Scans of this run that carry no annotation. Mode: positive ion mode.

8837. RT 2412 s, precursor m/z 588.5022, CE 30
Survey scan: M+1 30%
<mz_values>143.0166 55.0188 89.0066 538.2534 580.5098 189.9253 142.9562 136.1313 62.0823</mz_values>
<intensity_values>100 58 50 33 30 29 27 23 22</intensity_values>

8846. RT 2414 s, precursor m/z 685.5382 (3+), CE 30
<mz_values>685.5380 403.2822 381.3004 603.5363 625.5182 359.0298 360.0288 604.5405 626.5214 431.0858</mz_values>
<intensity_values>100 17 13 13 13 11 9 8 7 5</intensity_values>

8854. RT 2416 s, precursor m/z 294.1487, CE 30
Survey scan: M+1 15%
<mz_values>130.9794 148.9901 96.9222 90.9482 139.0732 191.0374 163.9771 102.9481 151.0056 132.9948</mz_values>
<intensity_values>100 70 36 35 28 22 21 15 15 11</intensity_values>

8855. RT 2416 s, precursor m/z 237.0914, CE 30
<mz_values>125.0030 152.9977 106.9926 149.0237 97.0083 134.9873 167.0498 179.1433 177.0340 111.9848</mz_values>
<intensity_values>100 78 53 42 33 33 24 15 14 10</intensity_values>

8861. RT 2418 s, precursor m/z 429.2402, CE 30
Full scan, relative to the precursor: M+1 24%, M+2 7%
<mz_values>353.8763 100.1201 204.1857 115.9498 70.9638 55.9530</mz_values>
<intensity_values>100 90 85 83 76 74</intensity_values>

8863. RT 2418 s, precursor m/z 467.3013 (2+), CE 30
<mz_values>89.0605 133.0862 177.1126 91.5956 102.0682 73.0290 87.0449 149.1176 124.0810 155.0992</mz_values>
<intensity_values>100 82 22 16 14 11 10 9 9 9</intensity_values>

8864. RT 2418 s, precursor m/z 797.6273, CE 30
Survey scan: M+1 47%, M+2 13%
<mz_values>797.6193 195.1013 603.5348 721.1514 531.0339 776.0692 699.1827 411.3572 78.0032 75.9143</mz_values>
<intensity_values>100 80 78 74 73 71 71 64 56 49</intensity_values>

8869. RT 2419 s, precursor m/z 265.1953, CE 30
<mz_values>84.9605 163.0281 97.0082 139.0729 127.0731 145.0178 102.9708 205.0752 139.0554 149.0239</mz_values>
<intensity_values>100 60 48 30 24 19 17 14 12 10</intensity_values>

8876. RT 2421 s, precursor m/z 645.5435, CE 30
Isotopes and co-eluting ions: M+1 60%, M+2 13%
<mz_values>645.5396 345.2084 581.8796 595.2816 543.9719 227.0412 405.9342 592.8943 122.0117 87.9272</mz_values>
<intensity_values>100 18 18 17 17 16 15 15 14 13</intensity_values>

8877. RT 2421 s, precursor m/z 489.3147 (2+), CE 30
<mz_values>89.0606 133.0862 177.1123 91.5926 87.0447 73.0290 102.0682 80.0553 149.1171 155.0994</mz_values>
<intensity_values>100 75 33 19 15 13 12 9 7 7</intensity_values>

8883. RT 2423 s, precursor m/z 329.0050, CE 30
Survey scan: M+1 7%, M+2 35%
<mz_values>98.9847 184.9697 174.9925 159.0421 227.0163 176.9899</mz_values>
<intensity_values>100 20 10 8 5 5</intensity_values>

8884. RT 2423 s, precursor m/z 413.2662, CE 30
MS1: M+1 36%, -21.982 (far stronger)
<mz_values>269.0139 251.0038 311.0606 226.9674 413.2679 142.8843 61.9608 85.8915 60.0776</mz_values>
<intensity_values>100 47 38 21 13 11 10 9 8</intensity_values>

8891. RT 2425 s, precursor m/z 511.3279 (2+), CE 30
<mz_values>89.0605 133.0863 91.5952 177.1127 91.5888 87.0447 80.0552 73.0293 112.8968 134.0895</mz_values>
<intensity_values>100 77 30 25 21 14 14 13 13 12</intensity_values>

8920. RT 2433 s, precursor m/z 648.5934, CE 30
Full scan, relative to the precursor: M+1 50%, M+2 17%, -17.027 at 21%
<mz_values>203.1788 171.1167 618.3212 577.9368 71.0861 287.8050 468.9985 81.0705 118.0558 67.0545</mz_values>
<intensity_values>100 98 91 89 80 78 78 74 73 63</intensity_values>

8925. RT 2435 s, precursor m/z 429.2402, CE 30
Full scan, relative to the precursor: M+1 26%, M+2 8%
<mz_values>327.0787 90.9775 250.0446 62.9528 198.8108 53.9208</mz_values>
<intensity_values>100 62 62 56 53 49</intensity_values>

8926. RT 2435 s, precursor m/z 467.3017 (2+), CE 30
<mz_values>89.0604 133.0863 177.1122 87.0447 91.5911 102.0680 80.0553 155.0991 73.0291 131.0699</mz_values>
<intensity_values>100 80 30 13 9 9 8 7 6 6</intensity_values>

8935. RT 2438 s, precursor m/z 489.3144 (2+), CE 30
<mz_values>89.0604 133.0863 91.5928 177.1122 87.0447 80.0553 122.9255 786.6146 880.2815 155.0997</mz_values>
<intensity_values>100 79 27 25 12 12 10 9 9 9</intensity_values>

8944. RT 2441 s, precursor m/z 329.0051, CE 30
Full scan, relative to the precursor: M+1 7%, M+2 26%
<mz_values>98.9847 184.9698 174.9925 159.0424</mz_values>
<intensity_values>100 14 8 7</intensity_values>

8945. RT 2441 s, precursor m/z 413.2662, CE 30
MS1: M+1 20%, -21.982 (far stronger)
<mz_values>269.0139 251.0025 226.9676 311.0616 413.2676 210.9729 287.0256 198.2464 219.9268 155.1562</mz_values>
<intensity_values>100 75 40 34 23 15 14 12 12 12</intensity_values>

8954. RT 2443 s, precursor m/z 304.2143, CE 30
<mz_values>111.1174 69.0707 112.1206 199.1696</mz_values>
<intensity_values>100 29 8 7</intensity_values>

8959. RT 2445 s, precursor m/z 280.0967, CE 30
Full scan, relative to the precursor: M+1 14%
<mz_values>149.0236 135.9456 153.9563 179.0004 150.0270 160.9900 118.9431 177.9924 57.0708 209.0813</mz_values>
<intensity_values>100 34 22 20 17 12 11 8 8 7</intensity_values>

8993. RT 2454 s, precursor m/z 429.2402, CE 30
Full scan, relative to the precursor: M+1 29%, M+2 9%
<mz_values>327.0796 147.8998 88.8625 51.0364</mz_values>
<intensity_values>100 30 29 24</intensity_values>

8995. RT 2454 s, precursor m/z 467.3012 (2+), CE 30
<mz_values>89.0605 133.0862 177.1122 87.0445 102.0681 73.0290 80.0552 91.5928 149.1175 858.7099</mz_values>
<intensity_values>100 70 27 12 12 12 11 9 9 7</intensity_values>

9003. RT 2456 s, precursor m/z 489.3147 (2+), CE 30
<mz_values>89.0606 133.0861 177.1121 91.5911 87.0447 155.0995 102.0679 124.0806 503.8712 718.7520</mz_values>
<intensity_values>100 80 30 19 15 14 12 10 8 7</intensity_values>

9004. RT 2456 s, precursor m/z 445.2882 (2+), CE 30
<mz_values>89.0604 133.0862 203.1281 177.1123 91.5902 87.0447 73.0291 80.0551 91.5963 124.0806</mz_values>
<intensity_values>100 76 46 24 20 17 13 13 11 10</intensity_values>

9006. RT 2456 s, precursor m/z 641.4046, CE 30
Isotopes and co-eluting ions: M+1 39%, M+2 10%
<mz_values>371.9109 531.7477 270.1250 513.6696 307.3653 67.0606</mz_values>
<intensity_values>100 94 91 88 73 69</intensity_values>

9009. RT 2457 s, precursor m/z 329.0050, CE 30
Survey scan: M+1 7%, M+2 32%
<mz_values>98.9848 184.9697 174.9926 159.0418</mz_values>
<intensity_values>100 14 8 8</intensity_values>

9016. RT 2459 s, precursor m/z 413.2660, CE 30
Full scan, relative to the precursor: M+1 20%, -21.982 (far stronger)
<mz_values>269.0135 251.0030 311.0625 226.9680 337.3618 301.1393 287.0266 290.2483 241.0452 90.9765</mz_values>
<intensity_values>100 67 39 37 16 14 14 14 12 11</intensity_values>

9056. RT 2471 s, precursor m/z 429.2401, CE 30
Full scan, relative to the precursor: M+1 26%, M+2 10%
<mz_values>327.0749 327.0360 311.1344 171.1975 306.3152 107.9051 105.9720 106.8981 312.7282 159.9496</mz_values>
<intensity_values>100 51 48 48 45 43 43 43 42 41</intensity_values>

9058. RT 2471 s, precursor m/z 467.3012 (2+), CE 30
<mz_values>89.0605 133.0862 177.1125 87.0446 102.0681 73.0291 91.5932 131.0711 199.1258 124.0808</mz_values>
<intensity_values>100 75 25 14 13 10 9 8 8 7</intensity_values>

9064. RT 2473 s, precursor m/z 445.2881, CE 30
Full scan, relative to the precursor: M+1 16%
<mz_values>89.0605 133.0863 203.1278 177.1129 102.0682 73.0292 204.1320 431.3651 80.0553 157.2010</mz_values>
<intensity_values>100 62 43 18 16 15 13 10 9 9</intensity_values>

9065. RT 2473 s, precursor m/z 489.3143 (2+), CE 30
<mz_values>89.0605 133.0863 177.1120 91.5944 155.0991 80.0553 87.0446 728.7532 327.2519 221.1391</mz_values>
<intensity_values>100 85 30 24 12 10 9 9 9 8</intensity_values>

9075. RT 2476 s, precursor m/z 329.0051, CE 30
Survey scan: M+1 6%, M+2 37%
<mz_values>98.9847 184.9694 159.0421 174.9927</mz_values>
<intensity_values>100 17 8 7</intensity_values>

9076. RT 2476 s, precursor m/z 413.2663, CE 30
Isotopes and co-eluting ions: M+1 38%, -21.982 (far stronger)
<mz_values>269.0134 251.0034 311.0606 226.9682 413.2661 301.1427 112.8969 96.9853 77.9889 104.1063</mz_values>
<intensity_values>100 62 23 19 14 14 10 9 8 8</intensity_values>

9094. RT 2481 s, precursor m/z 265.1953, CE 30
<mz_values>84.9605 163.0281 97.0082 139.0728 127.0731 102.9709 145.0171 205.0751 139.0554 181.0387</mz_values>
<intensity_values>100 58 43 29 26 20 18 16 14 11</intensity_values>

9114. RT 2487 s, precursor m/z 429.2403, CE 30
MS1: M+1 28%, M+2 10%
<mz_values>90.9772 101.8841 89.9279 160.9733 417.0237 93.9233</mz_values>
<intensity_values>100 91 88 86 85 83</intensity_values>

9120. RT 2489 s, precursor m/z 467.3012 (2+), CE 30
<mz_values>89.0605 133.0862 177.1125 87.0445 155.0991 124.0810 73.0290 102.0679 91.5903 80.0555</mz_values>
<intensity_values>100 69 24 16 13 12 9 9 9 9</intensity_values>

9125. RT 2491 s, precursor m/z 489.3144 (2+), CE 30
<mz_values>89.0606 133.0863 177.1124 91.5950 87.0448 73.0293 155.0992 80.0554 149.1174 102.0682</mz_values>
<intensity_values>100 90 24 21 16 15 14 14 12 10</intensity_values>

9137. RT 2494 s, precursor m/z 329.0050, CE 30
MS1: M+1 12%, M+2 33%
<mz_values>98.9848 184.9696 174.9917 159.0421 227.0172 176.9893</mz_values>
<intensity_values>100 16 11 7 5 5</intensity_values>

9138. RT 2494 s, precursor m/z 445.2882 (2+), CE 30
<mz_values>133.0863 89.0606 203.1273 177.1126 102.0682 91.5937 87.0446 80.0554 204.1318 107.0709</mz_values>
<intensity_values>100 94 33 26 15 14 12 12 11 9</intensity_values>

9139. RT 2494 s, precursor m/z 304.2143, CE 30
<mz_values>111.1174 69.0707 112.1207 199.1695</mz_values>
<intensity_values>100 30 8 7</intensity_values>

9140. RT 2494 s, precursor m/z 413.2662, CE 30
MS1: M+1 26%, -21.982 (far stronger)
<mz_values>269.0137 251.0033 311.0612 226.9673 413.2668 208.9580 81.0131 51.9284</mz_values>
<intensity_values>100 99 44 35 20 16 14 9</intensity_values>

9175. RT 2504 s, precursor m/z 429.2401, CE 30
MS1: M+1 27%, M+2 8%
<mz_values>327.0785 411.3076 251.1244 287.7161 174.8392</mz_values>
<intensity_values>100 56 51 51 51</intensity_values>

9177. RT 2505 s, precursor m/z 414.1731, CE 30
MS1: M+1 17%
<mz_values>269.0139 251.0025 226.9670 311.0620 139.0728 209.8241 252.0059 284.1496 212.9462 152.8493</mz_values>
<intensity_values>100 67 31 27 22 11 10 9 9 9</intensity_values>

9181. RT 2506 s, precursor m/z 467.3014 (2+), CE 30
<mz_values>89.0604 133.0862 177.1123 87.0449 80.0552 91.5947 73.0292 155.0995 283.1740 102.0684</mz_values>
<intensity_values>100 77 27 14 11 9 8 7 6 6</intensity_values>

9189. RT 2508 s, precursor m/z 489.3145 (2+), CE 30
<mz_values>89.0606 133.0862 177.1124 91.5921 87.0446 102.0680 73.0291 149.1181 327.2548 80.0553</mz_values>
<intensity_values>100 69 27 23 15 12 10 9 8 8</intensity_values>

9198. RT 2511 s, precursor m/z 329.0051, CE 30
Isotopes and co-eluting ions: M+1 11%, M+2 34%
<mz_values>98.9848 184.9695 174.9929 159.0419 176.9895 227.0164</mz_values>
<intensity_values>100 12 10 10 6 4</intensity_values>

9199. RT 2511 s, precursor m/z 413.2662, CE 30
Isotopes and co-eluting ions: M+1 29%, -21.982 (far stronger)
<mz_values>269.0141 251.0033 311.0597 226.9672 413.2659 208.9555 140.9310 112.8969 311.0241 50.0127</mz_values>
<intensity_values>100 61 45 31 22 13 10 10 9 7</intensity_values>

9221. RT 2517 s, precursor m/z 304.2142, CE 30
<mz_values>111.1174 69.0706 112.1206 199.1694</mz_values>
<intensity_values>100 30 7 7</intensity_values>

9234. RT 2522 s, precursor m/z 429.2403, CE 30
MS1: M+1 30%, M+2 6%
<mz_values>327.0779 427.3326 300.9413 127.9849 73.1022</mz_values>
<intensity_values>100 69 54 52 48</intensity_values>

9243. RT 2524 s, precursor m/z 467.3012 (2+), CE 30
<mz_values>89.0605 133.0862 177.1129 102.0679 91.5949 80.0553 87.0446 199.1261 91.5888 221.1389</mz_values>
<intensity_values>100 79 26 14 14 9 9 9 8 7</intensity_values>

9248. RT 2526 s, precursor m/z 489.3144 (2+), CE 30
<mz_values>89.0605 133.0863 177.1125 91.5947 102.0679 87.0445 73.0292 80.0550 155.0998 327.2538</mz_values>
<intensity_values>100 80 31 25 17 16 14 13 11 9</intensity_values>

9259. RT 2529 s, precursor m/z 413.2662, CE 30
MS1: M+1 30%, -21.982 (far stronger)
<mz_values>269.0141 251.0029 311.0601 226.9675 287.0251 413.2644 208.9570 183.9124 196.0660 148.1693</mz_values>
<intensity_values>100 76 54 21 15 14 13 12 10 10</intensity_values>

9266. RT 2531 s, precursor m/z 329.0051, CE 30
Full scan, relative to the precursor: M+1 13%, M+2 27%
<mz_values>98.9848 184.9695 174.9925 159.0420</mz_values>
<intensity_values>100 14 8 7</intensity_values>

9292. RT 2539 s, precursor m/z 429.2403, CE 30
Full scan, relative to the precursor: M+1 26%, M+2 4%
<mz_values>327.0795 347.1373 412.1025 88.8869 123.1157 57.0562</mz_values>
<intensity_values>100 57 56 44 44 39</intensity_values>

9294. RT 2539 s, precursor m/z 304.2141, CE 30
<mz_values>111.1174 69.0707 112.1207 199.1696</mz_values>
<intensity_values>100 30 8 7</intensity_values>

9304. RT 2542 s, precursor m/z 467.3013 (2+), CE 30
<mz_values>89.0605 133.0862 177.1120 155.1000 73.0290 87.0449 80.0551 91.5950 124.0810 102.0684</mz_values>
<intensity_values>100 71 29 11 10 10 9 9 9 8</intensity_values>

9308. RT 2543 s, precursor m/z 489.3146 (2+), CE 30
<mz_values>89.0605 133.0863 177.1123 91.5946 80.0554 87.0447 91.5894 73.0289 102.0679 281.8543</mz_values>
<intensity_values>100 74 25 17 12 11 11 10 10 7</intensity_values>

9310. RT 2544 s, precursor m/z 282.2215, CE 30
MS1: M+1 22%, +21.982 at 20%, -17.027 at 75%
<mz_values>282.2216 225.0430 90.9774 142.0666 57.0705 92.8698</mz_values>
<intensity_values>100 9 6 5 5 4</intensity_values>

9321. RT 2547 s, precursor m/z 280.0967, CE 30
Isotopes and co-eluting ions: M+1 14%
<mz_values>149.0236 135.9456 153.9562 150.0269 179.0003 160.9897 209.0814 221.0468 118.9431 57.0708</mz_values>
<intensity_values>100 30 21 18 15 11 9 8 8 8</intensity_values>

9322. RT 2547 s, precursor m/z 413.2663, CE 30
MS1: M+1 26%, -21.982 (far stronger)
<mz_values>269.0140 251.0030 311.0602 226.9686 287.0264 404.9889 301.1410 208.9569 306.8497 157.1119</mz_values>
<intensity_values>100 73 37 23 16 14 13 13 11 10</intensity_values>

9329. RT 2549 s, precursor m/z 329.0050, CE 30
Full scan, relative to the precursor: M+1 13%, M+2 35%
<mz_values>98.9847 184.9695 159.0422 174.9924 227.0173 176.9895</mz_values>
<intensity_values>100 17 11 9 5 4</intensity_values>

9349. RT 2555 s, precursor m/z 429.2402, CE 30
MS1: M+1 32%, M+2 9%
<mz_values>327.0776 115.1126 118.1053 69.0942 243.9645 149.9424</mz_values>
<intensity_values>100 42 41 40 40 38</intensity_values>

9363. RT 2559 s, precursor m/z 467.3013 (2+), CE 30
<mz_values>89.0606 133.0862 177.1127 102.0682 91.5954 87.0450 124.0811 80.0557 146.0943 155.0985</mz_values>
<intensity_values>100 89 35 19 14 12 12 11 9 9</intensity_values>

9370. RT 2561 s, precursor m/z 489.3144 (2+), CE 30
<mz_values>89.0604 133.0862 177.1125 91.5909 87.0446 73.0290 974.3349 853.6925 103.6451 233.2013</mz_values>
<intensity_values>100 81 24 19 13 12 8 7 7 6</intensity_values>

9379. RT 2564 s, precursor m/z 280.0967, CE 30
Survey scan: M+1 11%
<mz_values>149.0237 135.9457 153.9562 150.0268 179.0008 160.9900 221.0472 118.9428 177.9919 57.0708</mz_values>
<intensity_values>100 31 21 18 16 10 9 9 7 7</intensity_values>

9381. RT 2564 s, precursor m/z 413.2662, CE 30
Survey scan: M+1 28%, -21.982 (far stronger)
<mz_values>269.0141 251.0034 311.0606 226.9671 301.1409 413.2658 287.0247 208.9570 201.9208 189.0569</mz_values>
<intensity_values>100 96 35 33 18 12 10 10 9 8</intensity_values>

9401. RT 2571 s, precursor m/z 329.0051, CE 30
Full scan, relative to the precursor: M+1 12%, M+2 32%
<mz_values>98.9847 184.9697 174.9926 227.0170 159.0421</mz_values>
<intensity_values>100 16 9 7 7</intensity_values>

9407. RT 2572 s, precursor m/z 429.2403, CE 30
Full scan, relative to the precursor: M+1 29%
<mz_values>327.0780 283.2572 98.9949 67.9895 57.0708</mz_values>
<intensity_values>100 47 41 39 33</intensity_values>

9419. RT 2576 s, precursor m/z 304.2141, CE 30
<mz_values>111.1174 69.0707 112.1207 199.1696</mz_values>
<intensity_values>100 28 7 7</intensity_values>

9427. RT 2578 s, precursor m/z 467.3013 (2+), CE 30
<mz_values>89.0605 133.0863 177.1129 91.5952 87.0447 149.1179 124.0809 73.0288 800.8013 80.0552</mz_values>
<intensity_values>100 72 24 13 12 11 8 8 7 7</intensity_values>

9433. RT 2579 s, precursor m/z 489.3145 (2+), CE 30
<mz_values>89.0605 133.0862 91.5926 177.1129 102.0679 327.2533 87.0447 610.2782 971.7462 434.5794</mz_values>
<intensity_values>100 91 28 23 14 12 10 10 9 9</intensity_values>

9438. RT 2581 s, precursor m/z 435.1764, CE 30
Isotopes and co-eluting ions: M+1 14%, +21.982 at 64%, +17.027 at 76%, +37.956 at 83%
<mz_values>93.0555 132.0448 75.0448 343.1386 106.0656 57.0343 136.1640 341.3949 405.2289 227.2068</mz_values>
<intensity_values>100 66 57 32 31 31 23 23 22 22</intensity_values>

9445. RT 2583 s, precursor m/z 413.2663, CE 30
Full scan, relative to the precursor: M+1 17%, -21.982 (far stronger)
<mz_values>269.0138 251.0037 311.0612 226.9672 377.4458 400.7921 189.0170 268.0068 366.9860 259.0668</mz_values>
<intensity_values>100 70 46 33 10 10 10 10 9 9</intensity_values>

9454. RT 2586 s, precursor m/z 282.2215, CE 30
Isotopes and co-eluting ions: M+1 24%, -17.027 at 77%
<mz_values>282.2220 223.0631 225.0428 135.9453 95.0859 251.2876 260.0498 120.9012</mz_values>
<intensity_values>100 8 7 6 5 5 5 4</intensity_values>

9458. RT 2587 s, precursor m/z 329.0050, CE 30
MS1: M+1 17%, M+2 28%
<mz_values>98.9848 184.9700 174.9926 159.0426 176.9898</mz_values>
<intensity_values>100 15 8 7 5</intensity_values>

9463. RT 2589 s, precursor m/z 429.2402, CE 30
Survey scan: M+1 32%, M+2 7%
<mz_values>91.5907 327.0806 188.2785 91.7541 113.2137</mz_values>
<intensity_values>100 70 49 43 42</intensity_values>

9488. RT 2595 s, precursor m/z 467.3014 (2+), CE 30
<mz_values>89.0606 133.0864 91.5935 177.1125 80.0553 87.0448 73.0292 102.0683 149.1181 131.0709</mz_values>
<intensity_values>100 72 22 18 12 11 11 9 9 6</intensity_values>

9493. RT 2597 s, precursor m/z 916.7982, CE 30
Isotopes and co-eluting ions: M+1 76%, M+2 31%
<mz_values>617.5124 121.1015 603.5355 109.1018 135.1172 618.5145 83.0862 95.0859 604.5396 279.2322</mz_values>
<intensity_values>100 84 80 70 65 47 46 43 41 40</intensity_values>

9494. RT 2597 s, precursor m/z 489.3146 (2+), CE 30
<mz_values>89.0605 133.0863 177.1117 87.0447 155.0997 80.0556 146.0940 91.5952 73.0291 327.2527</mz_values>
<intensity_values>100 67 26 18 11 9 9 9 8 8</intensity_values>

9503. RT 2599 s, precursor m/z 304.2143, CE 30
<mz_values>111.1174 69.0707 112.1207 199.1696</mz_values>
<intensity_values>100 30 8 6</intensity_values>

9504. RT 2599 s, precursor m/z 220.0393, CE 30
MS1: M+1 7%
<mz_values>90.9772 101.0606 135.9454 87.0448 118.9434 123.0814 196.7698 203.1439 90.9478 205.1606</mz_values>
<intensity_values>100 57 53 52 44 39 37 36 36 35</intensity_values>

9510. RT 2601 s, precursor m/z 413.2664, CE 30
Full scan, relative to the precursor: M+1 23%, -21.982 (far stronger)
<mz_values>269.0139 251.0031 226.9668 311.0618 413.2679 210.9728 243.1586 287.0240 186.9380 380.8800</mz_values>
<intensity_values>100 69 44 25 19 14 9 9 9 8</intensity_values>

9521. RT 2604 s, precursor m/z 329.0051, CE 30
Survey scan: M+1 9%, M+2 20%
<mz_values>98.9848 184.9697 159.0422 174.9931</mz_values>
<intensity_values>100 13 9 7</intensity_values>

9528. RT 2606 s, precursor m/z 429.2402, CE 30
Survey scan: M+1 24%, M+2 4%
<mz_values>91.5918 130.7612 393.2490 107.5561 213.9588 315.1542 247.3574 147.3642 287.3926 300.4127</mz_values>
<intensity_values>100 39 36 34 33 32 32 32 32 31</intensity_values>

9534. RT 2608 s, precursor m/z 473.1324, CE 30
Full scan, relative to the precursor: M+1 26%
<mz_values>91.5947 413.2661 115.4884 343.8784 102.9855 74.2428 70.5671</mz_values>
<intensity_values>100 95 75 73 67 62 60</intensity_values>

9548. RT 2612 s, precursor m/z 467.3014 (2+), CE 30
<mz_values>89.0605 133.0862 177.1130 91.5916 73.0292 87.0448 155.0993 102.0680 80.0558 134.0898</mz_values>
<intensity_values>100 72 25 18 14 13 12 10 8 6</intensity_values>

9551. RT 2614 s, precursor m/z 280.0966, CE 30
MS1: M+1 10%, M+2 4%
<mz_values>149.0237 135.9457 153.9563 150.0270 179.0005 160.9898 177.9924 209.0812 118.9430 221.0469</mz_values>
<intensity_values>100 28 22 18 15 8 7 7 7 6</intensity_values>

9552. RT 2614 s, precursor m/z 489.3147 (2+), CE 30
<mz_values>89.0606 133.0862 91.5914 177.1126 87.0448 102.0683 80.0554 952.3549 763.1328 347.7525</mz_values>
<intensity_values>100 85 25 24 16 13 11 9 9 8</intensity_values>

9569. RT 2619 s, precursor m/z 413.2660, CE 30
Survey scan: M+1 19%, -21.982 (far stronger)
<mz_values>269.0137 251.0034 311.0614 226.9672 210.9727 287.0229 208.9565 413.2658 214.8160 109.8799</mz_values>
<intensity_values>100 89 35 26 18 17 16 15 10 7</intensity_values>

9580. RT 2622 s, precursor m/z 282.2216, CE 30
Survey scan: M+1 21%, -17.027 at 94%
<mz_values>282.2218 225.0431 149.0242 122.9080 134.0970 57.0704 55.0302 66.9572 53.0293</mz_values>
<intensity_values>100 13 5 4 4 4 4 4 4</intensity_values>

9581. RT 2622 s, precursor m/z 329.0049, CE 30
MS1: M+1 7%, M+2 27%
<mz_values>98.9848 184.9699 174.9919 159.0424 227.0158</mz_values>
<intensity_values>100 20 10 7 4</intensity_values>

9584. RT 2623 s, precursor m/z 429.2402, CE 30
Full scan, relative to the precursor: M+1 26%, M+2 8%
<mz_values>327.0788 145.1087 184.7848 251.9445 171.0856 384.3596 198.8797 69.0947 54.9850 50.9501</mz_values>
<intensity_values>100 42 36 36 36 35 34 28 28 26</intensity_values>

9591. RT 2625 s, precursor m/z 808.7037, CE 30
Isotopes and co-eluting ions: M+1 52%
<mz_values>577.5194 81.0704 549.4879 71.0863 95.0861 411.9425 97.1022 371.0660 236.0148 335.3207</mz_values>
<intensity_values>100 81 71 70 63 52 47 47 46 46</intensity_values>

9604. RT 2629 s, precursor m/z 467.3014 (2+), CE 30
<mz_values>89.0605 133.0862 91.5913 177.1127 87.0448 102.0682 131.0703 90.0637 73.0291 264.8686</mz_values>
<intensity_values>100 72 41 28 14 10 9 8 8 8</intensity_values>

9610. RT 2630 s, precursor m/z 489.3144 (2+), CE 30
<mz_values>89.0606 133.0864 177.1129 91.5900 87.0446 91.5959 102.0684 73.0291 155.0988 531.9060</mz_values>
<intensity_values>100 65 35 23 15 15 13 11 11 11</intensity_values>

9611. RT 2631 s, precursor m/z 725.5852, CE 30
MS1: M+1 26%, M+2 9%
<mz_values>578.7186 392.0564 564.7765 123.1358 634.5262 545.2506 74.9036</mz_values>
<intensity_values>100 88 86 85 80 80 64</intensity_values>

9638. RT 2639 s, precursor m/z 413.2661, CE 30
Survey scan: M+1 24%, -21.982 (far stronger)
<mz_values>269.0140 251.0033 311.0625 226.9668 183.9134 210.9722 208.9583 230.9571 192.9621 413.2694</mz_values>
<intensity_values>100 75 35 30 14 13 11 8 8 8</intensity_values>

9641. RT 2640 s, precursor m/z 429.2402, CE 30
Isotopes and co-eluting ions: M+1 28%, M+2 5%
<mz_values>327.0793 299.2511 412.3963 65.0098</mz_values>
<intensity_values>100 40 36 27</intensity_values>

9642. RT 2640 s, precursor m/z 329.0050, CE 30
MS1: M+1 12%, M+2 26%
<mz_values>98.9848 184.9696 174.9931 159.0424 227.0165</mz_values>
<intensity_values>100 15 10 10 4</intensity_values>

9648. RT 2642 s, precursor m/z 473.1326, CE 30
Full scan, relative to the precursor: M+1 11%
<mz_values>91.5920 91.9948 64.2787 91.5971 127.3153 106.9228 80.7874</mz_values>
<intensity_values>100 55 55 55 52 52 48</intensity_values>

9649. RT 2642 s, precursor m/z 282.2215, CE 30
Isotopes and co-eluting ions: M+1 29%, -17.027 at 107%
<mz_values>282.2219 223.0632 239.0966 225.0435 96.9218 110.0551 98.1064 111.0813 81.0703</mz_values>
<intensity_values>100 9 8 7 4 4 4 4 4</intensity_values>

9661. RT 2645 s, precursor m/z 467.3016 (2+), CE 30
<mz_values>89.0605 133.0863 177.1125 91.5903 91.5958 87.0447 102.0679 124.0809 73.0289 80.0553</mz_values>
<intensity_values>100 98 36 12 12 11 10 9 8 8</intensity_values>

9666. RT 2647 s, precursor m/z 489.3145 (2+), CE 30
<mz_values>89.0606 133.0865 177.1122 91.5937 87.0448 164.1039 73.0289 173.3140 238.7212 190.0849</mz_values>
<intensity_values>100 77 34 30 11 10 10 9 9 9</intensity_values>

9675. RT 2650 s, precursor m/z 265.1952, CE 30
<mz_values>84.9605 163.0282 97.0083 139.0729 127.0730 102.9709 145.0176 205.0750 181.0384 139.0556</mz_values>
<intensity_values>100 66 43 24 24 21 20 17 14 13</intensity_values>

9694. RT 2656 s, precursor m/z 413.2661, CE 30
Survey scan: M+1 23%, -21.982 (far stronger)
<mz_values>269.0137 251.0035 311.0598 226.9671 301.1409 210.9727 287.0257 413.2660 186.9351 231.0748</mz_values>
<intensity_values>100 76 39 21 11 11 10 10 10 8</intensity_values>

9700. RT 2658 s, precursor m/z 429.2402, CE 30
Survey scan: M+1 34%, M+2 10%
<mz_values>327.0789 98.0630 224.1364 226.9339 112.8955 267.2095 98.1368 104.9576</mz_values>
<intensity_values>100 50 48 46 46 45 44 42</intensity_values>

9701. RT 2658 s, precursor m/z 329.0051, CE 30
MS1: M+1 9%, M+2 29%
<mz_values>98.9848 184.9696 159.0419 174.9924 176.9897</mz_values>
<intensity_values>100 15 8 7 5</intensity_values>

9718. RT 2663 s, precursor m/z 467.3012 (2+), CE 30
<mz_values>89.0605 133.0863 91.5911 177.1124 80.0551 155.0997 91.5973 73.0290 131.0708 102.0680</mz_values>
<intensity_values>100 83 36 24 18 17 13 12 11 10</intensity_values>

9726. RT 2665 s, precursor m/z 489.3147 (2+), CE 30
<mz_values>89.0605 133.0863 177.1128 91.5906 102.0684 73.0289 91.5964 87.0447 155.0994 265.0178</mz_values>
<intensity_values>100 80 28 19 13 12 12 11 11 10</intensity_values>

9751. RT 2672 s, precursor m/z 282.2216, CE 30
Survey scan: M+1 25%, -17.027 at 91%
<mz_values>282.2214 90.9773 149.0229 225.0446 134.0962 135.9466 95.0862 184.1223 57.0706 180.0179</mz_values>
<intensity_values>100 10 8 7 6 6 6 5 5 5</intensity_values>

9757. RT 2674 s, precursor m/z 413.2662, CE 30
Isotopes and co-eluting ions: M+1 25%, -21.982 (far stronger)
<mz_values>269.0139 251.0032 311.0614 226.9667 413.2645 287.0257 210.9710 278.1840 202.7955 356.9428</mz_values>
<intensity_values>100 80 36 25 14 12 9 8 8 7</intensity_values>

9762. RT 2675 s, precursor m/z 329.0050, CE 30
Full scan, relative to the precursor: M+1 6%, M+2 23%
<mz_values>98.9848 184.9698 159.0423 174.9922 227.0166</mz_values>
<intensity_values>100 15 10 9 5</intensity_values>

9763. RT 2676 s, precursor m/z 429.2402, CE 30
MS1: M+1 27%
<mz_values>327.0782 308.7658 112.8960 129.9180</mz_values>
<intensity_values>100 51 45 42</intensity_values>

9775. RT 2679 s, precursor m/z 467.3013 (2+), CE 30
<mz_values>89.0606 133.0862 177.1124 102.0682 91.5939 124.0811 221.1379 87.0446 155.0988 73.0292</mz_values>
<intensity_values>100 92 33 23 16 15 14 13 12 11</intensity_values>

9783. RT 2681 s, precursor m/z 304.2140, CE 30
<mz_values>111.1173 69.0706 112.1206 199.1694</mz_values>
<intensity_values>100 30 8 6</intensity_values>

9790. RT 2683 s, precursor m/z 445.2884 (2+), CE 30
<mz_values>89.0606 133.0863 203.1278 177.1128 91.5957 80.0553 91.5898 204.1317 359.0304 124.0816</mz_values>
<intensity_values>100 68 46 21 16 14 12 12 11 10</intensity_values>

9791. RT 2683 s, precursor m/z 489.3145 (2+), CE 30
<mz_values>89.0605 133.0864 91.5935 177.1125 87.0450 80.0553 73.0290 327.2540 831.7288 751.5688</mz_values>
<intensity_values>100 90 28 21 10 10 9 8 8 8</intensity_values>

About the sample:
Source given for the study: Reticulitermes speratus
Mass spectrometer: Q Exactive
This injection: isolate: SMC_MT552; tissue: Soldier midgut content; organism: Reticulitermes speratus
